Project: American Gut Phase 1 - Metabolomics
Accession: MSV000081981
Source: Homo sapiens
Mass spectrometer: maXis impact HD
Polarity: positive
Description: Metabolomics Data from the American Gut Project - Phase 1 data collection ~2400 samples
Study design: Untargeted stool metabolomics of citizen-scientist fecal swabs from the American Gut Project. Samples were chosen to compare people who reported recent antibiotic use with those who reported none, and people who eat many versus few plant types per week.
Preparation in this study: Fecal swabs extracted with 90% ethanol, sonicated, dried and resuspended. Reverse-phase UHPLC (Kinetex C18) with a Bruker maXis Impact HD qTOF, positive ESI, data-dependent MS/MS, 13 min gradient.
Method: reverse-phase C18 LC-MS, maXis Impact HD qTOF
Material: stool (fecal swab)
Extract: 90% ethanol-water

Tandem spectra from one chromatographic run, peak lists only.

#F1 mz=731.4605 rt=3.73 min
mz,intensity
731.4620,100
722.9466,56
133.0865,52
89.0580,47
723.4429,29
131.0719,17
177.1122,14
725.4454,12
134.0875,12
725.9162,11

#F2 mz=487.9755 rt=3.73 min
mz,intensity
133.0841,100
89.0582,88
177.1118,58
199.1264,25
210.1110,24
124.0787,23
155.0984,19
175.0895,18
221.1380,18
90.0634,17

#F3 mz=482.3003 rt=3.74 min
mz,intensity
89.0576,100
133.0853,98
177.1130,50
221.1395,35
102.0674,32
166.0890,28
243.1591,25
199.1234,24
155.0992,19
188.1038,19

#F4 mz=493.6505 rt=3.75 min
mz,intensity
133.0846,100
89.0583,92
177.1110,86
221.1368,69
124.0790,42
155.0994,34
188.1026,28
414.3355,27
166.0876,25
396.3236,24

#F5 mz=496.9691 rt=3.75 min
mz,intensity
133.0847,100
89.0580,76
177.1115,64
414.3325,25
155.0982,22
215.1256,21
124.0800,18
221.1374,14
102.0684,14
199.1221,13

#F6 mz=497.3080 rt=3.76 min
mz,intensity
133.0849,100
89.0574,88
177.1112,53
215.1283,45
221.1362,41
479.2868,22
414.3325,21
80.0524,14
155.0992,14
103.0376,14

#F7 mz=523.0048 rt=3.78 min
mz,intensity
133.0841,100
177.1123,85
89.0580,58
221.1373,42
520.2794,40
265.1654,24
300.1944,20
144.0722,17
254.1465,17
124.0796,16

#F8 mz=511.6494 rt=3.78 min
mz,intensity
215.1265,100
133.0845,91
89.0597,52
177.1109,34
479.2862,34
221.1406,22
497.3008,20
259.1562,16
199.1256,16
414.2941,12

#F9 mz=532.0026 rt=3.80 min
mz,intensity
89.0579,100
133.0847,83
177.1131,44
102.0660,26
124.0812,22
199.1232,21
155.1009,18
134.0902,14
243.1521,14
265.1662,13

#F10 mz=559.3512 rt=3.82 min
mz,intensity
215.1263,100
541.3217,27
216.1305,14
559.3514,13
523.3120,13
259.1537,13
133.0840,12
303.1790,12
89.0584,7
177.1145,6

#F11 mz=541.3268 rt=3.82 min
mz,intensity
89.0578,100
133.0847,89
177.1129,77
215.1266,76
523.3112,26
166.0886,19
221.1362,19
243.1497,18
102.0662,17
347.2066,17

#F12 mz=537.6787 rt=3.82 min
mz,intensity
133.0838,100
89.0583,69
177.1121,67
221.1390,32
215.1272,27
199.1252,21
155.0965,16
243.1504,14
124.0803,14
87.0417,12

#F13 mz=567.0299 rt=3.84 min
mz,intensity
133.0848,100
89.0576,93
177.1105,56
564.3038,32
561.6927,32
221.1402,31
210.1157,23
199.1243,20
556.0168,19
243.1522,18

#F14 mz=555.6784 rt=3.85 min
mz,intensity
215.1271,100
89.0584,93
133.0847,78
177.1129,65
541.3262,27
221.1364,21
265.1648,20
259.1571,17
199.1245,16
303.1817,16

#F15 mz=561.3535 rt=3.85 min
mz,intensity
215.1284,100
89.0576,80
133.0850,64
177.1108,52
221.1360,48
559.3452,31
558.3518,28
523.3109,24
259.1585,22
303.1810,21

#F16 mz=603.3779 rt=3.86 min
mz,intensity
215.1271,100
603.3770,20
585.3455,19
567.3395,18
216.1318,15
259.1532,15
303.1778,11
89.0587,9
133.0828,7
347.2021,6

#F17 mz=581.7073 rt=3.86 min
mz,intensity
89.0583,100
133.0837,72
215.1279,58
177.1118,39
567.3369,25
303.1819,22
155.0985,18
259.1480,18
166.0892,17
221.1394,15

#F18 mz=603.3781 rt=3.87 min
mz,intensity
215.1272,100
603.3743,24
585.3482,23
567.3388,18
303.1808,17
259.1536,14
133.0836,13
216.1315,9
586.3530,8
89.0565,7

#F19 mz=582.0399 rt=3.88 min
mz,intensity
89.0587,100
133.0849,77
221.1378,52
177.1120,50
199.1238,32
215.1257,27
243.1501,24
188.1028,21
124.0822,20
87.0421,19

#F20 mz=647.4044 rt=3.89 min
mz,intensity
215.1273,100
647.4045,40
259.1509,18
216.1292,18
133.0830,15
629.3734,14
347.2070,12
611.3630,10
303.1780,10
197.1155,9

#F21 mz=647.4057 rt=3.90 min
mz,intensity
215.1268,100
647.4037,32
629.3710,17
259.1540,16
133.0837,14
611.3630,14
303.1800,12
216.1300,9
347.2061,6
630.3740,6

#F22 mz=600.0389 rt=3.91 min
mz,intensity
215.1288,100
89.0587,82
177.1091,78
133.0819,76
585.3494,39
124.0786,38
102.0672,24
221.1356,24
254.1374,19
199.1297,18

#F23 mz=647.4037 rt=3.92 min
mz,intensity
215.1264,100
647.4030,27
629.3688,23
259.1534,21
303.1832,19
89.0580,14
216.1290,12
611.3616,9
197.1143,8
304.1809,6

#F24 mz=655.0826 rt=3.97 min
mz,intensity
133.0840,100
652.4099,53
592.3774,52
653.4057,50
177.1122,45
649.7397,43
265.1606,36
655.0810,35
89.0569,35
221.1429,26

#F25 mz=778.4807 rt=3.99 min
mz,intensity
215.1276,100
778.4872,77
259.1510,16
303.1833,15
216.1308,11
391.2310,8
177.1113,7
299.1368,7
89.0587,7
743.4490,5

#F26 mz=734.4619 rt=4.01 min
mz,intensity
215.1264,100
734.4531,81
259.1559,18
303.1813,14
718.4236,9
89.0570,9
717.4331,8
197.1250,8
133.0887,7
298.1369,6

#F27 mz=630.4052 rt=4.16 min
mz,intensity
199.1321,100
630.4137,84
89.0597,48
102.0667,35
133.0870,33
313.1526,22
234.1417,18
146.0930,18
595.3716,18
221.1358,17

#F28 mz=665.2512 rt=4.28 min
mz,intensity
529.2088,100
315.1305,50
443.1461,38
333.1061,34
205.0983,29
530.2200,23
229.0917,23
215.0792,22
315.1018,21
512.2051,20

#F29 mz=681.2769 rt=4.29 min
mz,intensity
299.1383,100
429.1655,59
430.1647,22
681.2839,20
649.2639,11
679.3961,11
351.1300,11
267.1136,10
529.2162,9
411.1479,9

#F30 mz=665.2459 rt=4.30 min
mz,intensity
529.2083,100
333.1085,57
443.1426,39
315.1308,36
511.1978,32
530.2095,24
315.0942,21
188.0700,18
233.0919,16
229.0977,16

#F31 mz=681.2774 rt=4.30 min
mz,intensity
299.1365,100
429.1665,46
430.1667,27
300.1442,22
649.2581,19
681.2812,16
411.1609,14
285.1291,10
283.1606,9
271.1484,9

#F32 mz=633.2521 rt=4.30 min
mz,intensity
299.1394,100
300.1433,32
633.2540,26
615.2127,15
317.1108,13
365.1530,13
89.0595,13
555.3525,12
429.1465,12
617.2765,11

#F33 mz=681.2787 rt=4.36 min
mz,intensity
299.1370,100
429.1628,52
430.1672,34
300.1379,23
649.2577,16
369.1414,9
681.2780,8
225.1001,7
271.1389,6
239.1144,6

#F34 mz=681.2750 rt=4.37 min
mz,intensity
429.1642,100
299.1359,98
430.1684,29
285.1204,19
300.1394,17
681.2812,13
679.3896,13
369.1435,11
649.2485,9
152.0686,9

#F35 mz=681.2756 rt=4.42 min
mz,intensity
429.1642,100
299.1400,68
300.1407,29
430.1642,16
649.2539,15
681.2756,10
301.1484,10
411.1610,9
428.1706,9
162.0526,8

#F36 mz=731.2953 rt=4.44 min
mz,intensity
731.2914,100
297.1224,40
445.1533,19
465.2216,9
339.1346,9
299.1320,7
582.3384,6
729.4481,6
369.1299,5
705.1313,5

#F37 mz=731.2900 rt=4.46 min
mz,intensity
731.2917,100
297.1225,43
445.1565,15
491.3086,15
89.0587,14
133.0841,14
107.0646,11
631.1792,11
520.9567,11
399.1478,11

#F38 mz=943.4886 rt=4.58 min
mz,intensity
583.2554,100
584.2621,70
297.1245,37
585.2655,22
298.1228,11
299.1360,9
263.1224,7
437.2007,6
586.2708,6
252.1187,5

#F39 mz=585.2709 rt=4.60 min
mz,intensity
583.2560,100
297.1230,52
585.2690,43
299.1396,17
298.1248,9
209.1073,4
238.1080,4
210.1126,4
227.1187,4
269.1295,3

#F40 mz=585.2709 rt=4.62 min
mz,intensity
583.2553,100
585.2709,83
297.1229,66
299.1381,65
300.1388,17
298.1279,16
237.1001,8
271.1400,6
269.1289,6
239.1198,6

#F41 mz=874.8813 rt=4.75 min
mz,intensity
583.2554,100
297.1222,35
584.2610,32
298.1267,9
585.2624,7
299.1341,3

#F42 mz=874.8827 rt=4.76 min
mz,intensity
583.2542,100
584.2556,39
297.1230,36
585.2542,8
298.1271,7
299.1369,4

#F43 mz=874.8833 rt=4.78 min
mz,intensity
583.2554,100
584.2595,34
297.1235,25
585.2588,10
298.1255,5
586.2761,3
299.1415,3

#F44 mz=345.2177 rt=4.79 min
mz,intensity
345.2137,100
343.2080,86
184.0761,41
285.1919,30
146.0582,26
147.0658,20
216.0653,16
284.2028,13
299.2048,13
219.0712,12

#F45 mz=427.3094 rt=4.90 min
mz,intensity
171.1371,100
409.2807,13
172.1408,10
410.2801,4

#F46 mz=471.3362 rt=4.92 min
mz,intensity
171.1369,100
453.3058,15
172.1397,10
454.3083,5
471.3372,4
133.0844,3

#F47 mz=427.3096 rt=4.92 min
mz,intensity
171.1368,100
172.1413,16
409.2782,12
410.2787,4
427.3125,4

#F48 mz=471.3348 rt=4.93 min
mz,intensity
171.1368,100
453.3055,20
172.1404,12
454.3098,5
471.3353,4

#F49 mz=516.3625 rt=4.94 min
mz,intensity
171.1368,100
514.3585,23
497.3317,18
172.1402,10
133.0842,5
89.0581,5
498.3359,4

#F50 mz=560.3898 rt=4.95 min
mz,intensity
171.1369,100
558.3849,33
541.3570,18
172.1407,9
542.3633,6
89.0591,6
133.0855,5
560.3884,3

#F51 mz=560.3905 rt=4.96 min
mz,intensity
171.1370,100
558.3850,55
541.3580,26
172.1404,12
542.3639,9
133.0845,6
89.0586,5
560.3902,3

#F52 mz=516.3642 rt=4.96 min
mz,intensity
171.1370,100
514.3597,23
497.3327,20
172.1407,12
498.3376,5
89.0582,3

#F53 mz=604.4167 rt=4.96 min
mz,intensity
171.1370,100
602.4107,52
585.3859,15
172.1396,12
133.0848,7
89.0584,6
586.3896,5

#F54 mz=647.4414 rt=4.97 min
mz,intensity
171.1372,100
647.4416,23
629.4133,14
172.1403,10
89.0585,9
133.0856,7
630.4150,4
177.1107,3

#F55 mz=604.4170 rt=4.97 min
mz,intensity
171.1371,100
602.4109,49
585.3836,13
172.1402,9
133.0851,6
89.0578,5
586.3886,5

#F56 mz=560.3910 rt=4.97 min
mz,intensity
171.1369,100
558.3853,40
541.3596,18
172.1406,11
133.0842,6
89.0587,5
542.3627,5

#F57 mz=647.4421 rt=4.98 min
mz,intensity
171.1368,100
647.4429,31
629.4111,18
172.1405,10
89.0589,8
133.0841,7
630.4140,6
177.1106,4
299.1378,3

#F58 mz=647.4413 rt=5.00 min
mz,intensity
171.1369,100
647.4412,19
172.1404,9
629.4106,9
133.0852,8
89.0585,7
299.1397,6

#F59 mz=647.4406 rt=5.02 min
mz,intensity
171.1364,100
647.4402,17
299.1388,14
629.4115,13
172.1410,9
89.0580,7
133.0830,5
630.4126,3

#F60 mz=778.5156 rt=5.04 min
mz,intensity
171.1373,100
778.5201,64
172.1449,10
761.4930,9
133.0869,7
89.0588,6
762.4861,4
